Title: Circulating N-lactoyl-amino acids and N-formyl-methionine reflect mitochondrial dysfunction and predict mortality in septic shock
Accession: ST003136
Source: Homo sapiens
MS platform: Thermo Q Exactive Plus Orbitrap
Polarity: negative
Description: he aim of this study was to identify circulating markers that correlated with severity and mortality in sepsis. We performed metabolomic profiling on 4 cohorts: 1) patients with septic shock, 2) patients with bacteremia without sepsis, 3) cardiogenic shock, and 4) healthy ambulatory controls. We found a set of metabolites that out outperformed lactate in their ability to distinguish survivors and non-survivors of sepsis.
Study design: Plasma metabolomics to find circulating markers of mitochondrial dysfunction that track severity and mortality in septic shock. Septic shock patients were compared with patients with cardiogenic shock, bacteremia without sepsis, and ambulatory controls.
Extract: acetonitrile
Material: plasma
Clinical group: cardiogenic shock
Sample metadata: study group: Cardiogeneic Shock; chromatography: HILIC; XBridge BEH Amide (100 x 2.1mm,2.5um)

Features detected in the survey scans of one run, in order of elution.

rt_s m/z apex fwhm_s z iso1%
259 153.031 2.5e5 9 - -
259 301.021 2.2e5 8 - -
259 306.058 8.8e4 8 - -
259 253.108 8.5e4 6 - -
259 252.065 6.4e4 11 - -
259 303.018 5.9e4 8 - -
259 837.847 4.5e4 6 - -
259 358.980 4.2e4 5 - -
260 959.870 3.2e5 5 1 24
260 427.086 1.5e5 6 - -
260 384.080 6.0e4 5 - -
260 265.044 4.5e4 6 - -
261 139.026 4.3e5 8 - -
261 96.021 2.7e5 9 - -
261 298.933 2.5e5 10 - -
261 367.039 2.2e5 6 - -
261 124.002 2.2e5 43 - -
261 256.077 1.7e5 6 - -
261 356.892 8.8e4 11 - -
261 322.077 6.6e4 5 - -
261 449.068 6.1e4 5 - -
261 261.125 3.7e4 8 - -
261 256.949 3.4e4 6 - -
261 414.851 3.1e4 10 - -
261 404.981 2.7e4 5 - -
261 316.905 2.5e4 5 - -
263 389.021 5.8e5 6 1 12
263 184.013 2.7e5 9 - -
263 97.005 2.5e5 10 - -
263 118.918 2.1e5 39 - -
263 446.980 2.0e5 6 - -
263 146.046 1.9e5 6 - -
263 300.952 1.5e5 8 - -
263 300.930 1.4e5 10 - -
263 267.994 1.3e5 9 - -
263 281.099 1.0e5 5 - -
263 504.939 8.1e4 8 - -
263 448.977 7.3e4 6 - -
263 265.019 6.9e4 8 - -
263 204.998 6.5e4 9 - -
263 613.359 6.2e4 6 - -
263 276.062 6.0e4 5 - -
263 322.978 5.9e4 9 - -
263 506.935 5.8e4 5 - -
263 244.083 4.4e4 5 - -
263 462.954 3.5e4 5 - -
263 314.907 3.4e4 11 - -
263 539.250 3.3e4 8 - -
263 302.927 3.2e4 6 - -
263 219.066 3.1e4 5 - -
263 562.897 3.0e4 5 - -
264 116.972 2.6e5 21 - -
264 217.053 1.3e5 6 - -
264 220.063 1.1e5 6 - -
264 176.994 1.1e5 15 - -
264 122.000 5.2e4 10 - -
264 99.957 4.9e4 20 - -
264 244.094 4.2e4 9 - -
264 247.063 4.1e4 5 - -
264 178.991 3.8e4 9 - -
264 380.937 3.5e4 10 - -
264 376.200 3.4e4 6 - -
264 320.915 2.9e4 6 - -
264 344.959 2.9e4 9 - -
264 197.969 2.9e4 10 - -
264 223.009 2.8e4 6 - -
264 360.886 2.8e4 9 - -
264 154.062 2.5e4 15 - -
264 382.934 2.4e4 8 - -
265 144.030 1.6e5 6 - -
265 447.121 1.6e5 7 1 22
265 219.078 1.2e5 7 - -
265 122.025 9.1e4 9 - -
265 195.906 5.6e4 16 - -
265 416.848 4.0e4 11 - -
265 167.932 3.4e4 11 - -
266 149.046 4.2e5 10 1 6
266 194.906 3.5e5 26 - -
266 131.084 1.2e5 6 - -
266 174.077 1.0e5 5 - -
266 358.889 9.1e4 11 - -
266 170.080 7.3e4 7 - -
266 268.801 7.0e4 9 - -
266 286.912 6.3e4 11 - -
266 134.865 5.3e4 32 - -
266 233.026 5.0e4 6 - -
266 114.031 3.8e4 15 - -
266 252.979 3.7e4 21 - -
266 212.840 2.7e4 7 - -
266 174.829 2.5e4 5 - -
268 128.072 5.5e5 7 1 6
268 212.091 2.2e5 7 - -
268 220.029 1.0e5 9 - -
268 242.061 9.7e4 5 - -
268 188.046 9.3e4 6 - -
268 157.037 9.1e4 14 - -
268 121.944 7.2e4 14 - -
268 146.082 4.8e4 11 - -
268 172.062 4.3e4 7 - -
268 174.041 3.3e4 15 - -
268 136.863 2.7e4 31 - -
268 250.835 2.5e4 6 - -
269 119.947 2.1e5 12 - -
269 152.996 1.5e5 5 - -
269 272.883 4.8e4 12 - -
269 181.037 4.0e4 5 - -
269 316.890 3.7e4 22 - -
269 256.934 3.6e4 14 - -
269 190.043 3.6e4 5 - -
269 232.890 3.6e4 12 - -
269 296.927 3.4e4 12 - -
269 194.046 3.3e4 11 - -
269 274.880 2.9e4 16 - -
269 139.051 2.5e4 31 - -
270 118.970 1.5e5 18 - -
270 218.020 9.0e4 6 - -
270 240.996 8.7e4 6 - -
270 314.893 3.1e4 9 - -
270 255.035 2.9e4 6 - -
270 110.899 2.9e4 14 - -
270 198.892 2.7e4 17 - -
270 338.937 2.6e4 9 - -
271 144.067 6.0e5 6 1 8
271 137.036 3.3e5 7 - -
271 133.051 1.7e5 7 - -
271 93.046 8.0e4 6 - -
271 211.083 5.7e4 7 - -
271 264.086 4.1e4 5 - -
271 220.083 3.1e4 14 - -
271 252.089 2.9e4 5 - -
271 100.946 2.5e4 20 - -
273 130.051 6.0e5 6 1 6
273 74.025 4.0e5 7 - -
273 283.079 2.5e5 7 - -
273 260.024 2.4e5 9 1 11
273 146.966 2.1e5 12 - -
273 173.994 1.6e5 5 - -
273 172.958 1.2e5 18 - -
273 282.006 1.1e5 9 - -
273 156.965 7.1e4 22 - -
273 279.089 6.5e4 7 - -
273 117.929 6.1e4 26 - -
273 249.079 4.2e4 5 - -
273 141.011 3.9e4 28 - -
273 339.964 3.3e4 7 - -
273 224.934 2.8e4 14 - -
274 77.021 5.9e5 6 - -
274 116.973 4.5e5 15 - -
274 206.002 3.3e5 7 - -
274 199.059 1.9e5 14 - -
274 142.051 1.8e5 10 - -
274 230.047 1.5e5 6 - -
274 207.999 1.0e5 7 - -
274 233.021 9.4e4 6 - -
274 146.046 8.3e4 9 - -
274 100.041 8.0e4 11 - -
274 223.020 7.6e4 22 - -
274 319.077 6.3e4 5 - -
274 173.026 5.6e4 6 - -
274 198.976 4.6e4 17 - -
274 280.979 4.5e4 15 - -
274 300.112 3.7e4 6 - -
274 158.962 2.9e4 18 - -
274 340.125 2.9e4 10 - -
275 258.075 5.0e5 6 1 9
275 102.020 4.4e5 9 - -
275 145.014 2.2e5 17 - -
275 188.036 1.1e5 7 - -
275 120.997 6.1e4 7 - -
275 201.989 4.8e4 6 - -
275 270.040 3.6e4 5 - -
275 322.009 3.3e4 6 - -
275 119.039 2.8e4 6 - -
275 196.994 2.6e4 27 - -
275 232.026 2.5e4 5 - -
276 74.962 1.2e5 31 - -
276 302.661 1.1e5 7 2 40
276 222.099 9.9e4 7 - -
276 303.669 6.9e4 6 - -
276 222.937 6.8e4 18 - -
276 263.013 4.6e4 11 - -
276 155.046 4.6e4 11 - -
276 204.971 4.3e4 15 - -
276 304.940 3.5e4 12 - -
276 305.023 3.5e4 16 - -
276 320.971 3.3e4 15 - -
276 238.968 3.3e4 16 - -
276 148.038 3.2e4 6 - -
276 328.985 3.1e4 14 - -
276 185.022 3.1e4 11 - -
276 286.974 2.8e4 10 - -
276 167.046 2.6e4 16 - -
278 126.020 5.5e5 8 1 4
278 181.010 2.1e5 16 - -
278 255.088 1.9e5 5 - -
278 299.099 1.1e5 6 - -
278 369.134 1.0e5 9 - -
278 246.981 1.0e5 15 - -
278 324.094 9.9e4 8 - -
278 82.030 9.9e4 11 - -
